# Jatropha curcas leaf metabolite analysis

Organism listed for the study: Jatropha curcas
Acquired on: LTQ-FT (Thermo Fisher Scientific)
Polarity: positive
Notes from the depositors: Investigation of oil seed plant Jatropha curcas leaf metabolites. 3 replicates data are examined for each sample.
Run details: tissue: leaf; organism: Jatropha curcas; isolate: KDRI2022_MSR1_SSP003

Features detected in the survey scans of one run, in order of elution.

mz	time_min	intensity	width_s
532.329	45.34	7.1e3	11
537.284	45.34	6.5e3	11
532.358	45.34	6.1e3	9
304.634	45.34	5.3e3	19
405.208	45.34	4.1e3	55
405.196	45.34	3.5e3	38
456.684	45.34	3.2e3	11
271.188	45.41	8.1e3	114
920.523	45.45	6.2e3	12
925.479	45.45	5.8e3	12
405.459	45.45	3.6e3	36
311.001	45.48	5.1e3	23
293.209	45.48	4.3e3	14
405.198	45.48	3.0e3	19
293.211	45.51	2.0e4	10
293.205	45.51	5.1e3	12
553.261	45.54	2.8e3	30
540.941	45.58	2.6e3	19
469.354	45.61	5.5e3	15
861.499	45.61	3.2e3	17
405.447	45.61	3.2e3	13
236.184	45.65	1.2e4	34
877.494	45.65	4.5e3	17
381.243	45.65	4.0e3	15
1004.616	45.65	2.8e3	17
311.995	45.69	1.4e4	10
379.039	45.69	1.1e4	27
304.634	45.69	4.8e3	45
1009.572	45.69	3.3e3	36
714.442	45.69	2.9e3	10
562.843	45.69	2.8e3	9
347.219	45.73	6.0e3	12
382.029	45.73	2.8e3	23
377.230	45.76	1.7e4	12
304.641	45.76	6.6e3	39
377.220	45.76	3.8e3	12
423.272	45.83	2.7e3	9
513.304	45.90	3.7e3	22
508.348	45.90	3.4e3	15
540.604	45.90	2.8e3	22
